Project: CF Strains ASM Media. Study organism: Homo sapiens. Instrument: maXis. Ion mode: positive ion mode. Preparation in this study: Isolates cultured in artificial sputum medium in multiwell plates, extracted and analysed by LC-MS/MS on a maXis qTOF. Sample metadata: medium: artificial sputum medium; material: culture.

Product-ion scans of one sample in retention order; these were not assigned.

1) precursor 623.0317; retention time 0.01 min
medium, 5-20% at m/z 542.010; 541.010; 478.972; 457.989; 413.976; 354.973; 331.955; 247.937; 213.066.
large, above 20% of base peak at m/z 623.032; 558.017; 540.005; 477.988; 475.996.

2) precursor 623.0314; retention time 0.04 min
medium, 5-20% at m/z 540.091; 475.991; 416.957; 415.975; 413.980; 351.965; 222.948.
large, above 20% of base peak at m/z 623.036; 540.007; 477.989; 457.969; 393.981; 331.956; 311.951.

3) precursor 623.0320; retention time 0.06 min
medium, 5-20% at m/z 558.014; 540.995; 477.991; 475.982; 457.983; 394.979; 393.968; 290.946; 287.950; 125.997.
large, above 20% of base peak at m/z 623.030; 540.007; 455.987; 413.980.

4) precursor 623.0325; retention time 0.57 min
medium, 5-20% at m/z 558.022; 440.106; 291.945; 290.928; 246.985.
large, above 20% of base peak at m/z 623.031; 541.011; 540.004; 477.985; 455.988; 415.971; 413.984; 395.957; 393.965.

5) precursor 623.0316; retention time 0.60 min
medium, 5-20% at m/z 621.464; 541.006; 478.980; 475.987; 415.973; 301.766; 291.945.
large, above 20% of base peak at m/z 623.029; 558.015; 540.005; 477.992; 455.992; 393.977; 331.959.

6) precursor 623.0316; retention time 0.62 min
medium, 5-20% at m/z 558.993; 331.955; 171.102.
large, above 20% of base peak at m/z 623.032; 602.023; 558.017; 540.007; 477.993; 475.995; 455.987; 416.975; 415.966; 413.973; 192.997.

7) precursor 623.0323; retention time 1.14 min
medium, 5-20% at m/z 559.019; 456.982; 393.970; 373.970.
large, above 20% of base peak at m/z 623.035; 558.020; 541.004; 540.002; 477.988; 455.989; 415.973; 413.981; 411.980; 329.958.

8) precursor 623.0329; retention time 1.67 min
medium, 5-20% at m/z 541.004; 477.989; 475.994; 457.973; 455.989; 415.969; 413.976; 393.967; 353.959; 274.936; 232.984.
large, above 20% of base peak at m/z 623.034; 558.017; 540.010.

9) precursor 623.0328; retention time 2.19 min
medium, 5-20% at m/z 541.025; 494.000; 415.979; 413.984; 385.391; 373.961; 353.955; 168.001.
large, above 20% of base peak at m/z 623.033; 558.011; 540.006; 477.999; 475.997; 393.973.

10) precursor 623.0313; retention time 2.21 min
medium, 5-20% at m/z 413.985; 361.118; 331.006; 290.002; 285.957; 62.897.
large, above 20% of base peak at m/z 623.034; 602.019; 558.021; 540.003; 477.988; 353.943; 351.961; 227.987.

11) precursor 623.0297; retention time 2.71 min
medium, 5-20% at m/z 434.821; 393.971; 229.923; 168.001.
large, above 20% of base peak at m/z 623.032; 558.011; 540.001; 478.970; 477.995; 415.965; 366.901; 329.947; 291.943; 289.945.

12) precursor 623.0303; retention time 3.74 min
large, above 20% of base peak at m/z 623.032; 621.322; 558.011; 554.104; 541.004; 540.005; 477.993; 475.989; 415.974; 413.977; 393.967; 240.021; 217.084; 125.994.

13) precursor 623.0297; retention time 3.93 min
medium, 5-20% at m/z 318.852; 307.954; 288.929; 155.086; 120.089; 80.979.
large, above 20% of base peak at m/z 623.031; 540.001; 477.993; 455.985; 408.115; 393.968; 351.965; 331.947.

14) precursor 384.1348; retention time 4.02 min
medium, 5-20% at m/z 369.110; 367.118; 236.951; 225.095; 224.091; 220.064; 212.090; 211.844; 209.068; 183.065; 179.061.
large, above 20% of base peak at m/z 366.127; 223.087; 211.090.

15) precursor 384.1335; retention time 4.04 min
medium, 5-20% at m/z 366.122; 352.116; 322.090; 285.962; 245.154; 238.036; 229.098; 212.090; 207.985; 197.071; 194.080.
large, above 20% of base peak at m/z 224.091; 223.087; 211.088.

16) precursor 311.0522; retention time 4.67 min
medium, 5-20% at m/z 192.021; 172.089; 167.024; 165.018; 132.010; 131.000; 112.022; 103.056; 95.051; 91.055; 84.960.
large, above 20% of base peak at m/z 190.034; 173.070; 120.043.

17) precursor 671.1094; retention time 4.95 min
small, below 5% at m/z 456.984; 449.198; 346.920; 293.035; 266.172; 245.955.
medium, 5-20% at m/z 349.044; 303.054; 269.069; 248.089; 235.088.
large, above 20% of base peak at m/z 348.053; 347.050; 246.001.

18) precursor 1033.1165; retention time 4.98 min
medium, 5-20% at m/z 762.125; 727.033; 715.273; 713.743; 712.061; 706.098; 404.006; 403.017; 391.003; 347.053; 247.041.
large, above 20% of base peak at m/z 711.064; 710.061; 709.053.

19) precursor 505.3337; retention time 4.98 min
medium, 5-20% at m/z 439.881; 413.264; 381.013; 350.206; 345.083; 292.151; 265.025; 258.938; 235.009; 228.128; 176.139; 137.061; 119.084.
large, above 20% of base peak at m/z 505.335.

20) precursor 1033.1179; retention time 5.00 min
medium, 5-20% at m/z 994.472; 761.028; 713.063; 696.876; 405.005; 386.987; 384.994; 376.004; 368.201; 347.055; 300.155.
large, above 20% of base peak at m/z 711.061; 710.059; 709.057.

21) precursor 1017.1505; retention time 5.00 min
medium, 5-20% at m/z 872.992; 693.086; 688.055; 687.070; 646.874; 548.080; 423.093; 402.963; 370.036; 369.262; 348.050; 195.079.
large, above 20% of base peak at m/z 371.031; 369.031.

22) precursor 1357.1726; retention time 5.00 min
medium, 5-20% at m/z 1034.110; 729.281; 709.506; 708.849; 708.067; 669.347; 630.068; 624.835; 347.062; 327.054; 247.047.
large, above 20% of base peak at m/z 711.052; 710.052; 709.058.

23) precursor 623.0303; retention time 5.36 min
large, above 20% of base peak at m/z 623.029; 558.018; 540.010; 478.001; 475.996; 427.985; 415.969; 396.050; 393.964; 391.966; 268.920; 260.197; 259.207; 164.931.

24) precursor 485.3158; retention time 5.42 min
small, below 5% at m/z 246.174; 243.874; 172.092.
medium, 5-20% at m/z 243.158; 242.155.
large, above 20% of base peak at m/z 245.174; 244.170.

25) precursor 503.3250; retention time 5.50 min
small, below 5% at m/z 409.173; 373.946; 262.169; 261.104; 236.126; 233.109; 163.060.
medium, 5-20% at m/z 261.214; 261.168; 245.170; 242.153; 157.055.
large, above 20% of base peak at m/z 260.164; 244.171.

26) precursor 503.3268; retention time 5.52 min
small, below 5% at m/z 435.233; 377.216; 332.755; 281.246; 260.040; 212.948; 202.959; 185.052; 181.056; 115.958.
medium, 5-20% at m/z 261.166; 245.172.
large, above 20% of base peak at m/z 260.166; 244.170.

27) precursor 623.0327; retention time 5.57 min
medium, 5-20% at m/z 436.236; 235.015; 212.924; 186.991.
large, above 20% of base peak at m/z 623.034; 621.418; 558.063; 558.026; 541.015; 540.008; 475.998; 455.986; 310.991; 113.003.

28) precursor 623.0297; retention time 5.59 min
medium, 5-20% at m/z 541.005; 477.994; 477.008; 475.998; 455.999; 409.155; 353.954; 349.961; 331.949; 184.072.
large, above 20% of base peak at m/z 623.031; 621.415; 558.011; 540.002.

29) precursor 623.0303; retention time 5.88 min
medium, 5-20% at m/z 540.091; 476.000; 393.972; 291.197; 232.987; 182.971; 125.993; 86.098.
large, above 20% of base peak at m/z 623.030; 558.021; 541.031; 540.010; 477.986; 269.938.

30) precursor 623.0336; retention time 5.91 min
medium, 5-20% at m/z 573.617; 541.004; 539.791; 478.034; 455.983; 353.951; 349.187; 331.952; 291.929; 248.973.
large, above 20% of base peak at m/z 623.035; 558.015; 540.008; 125.991.
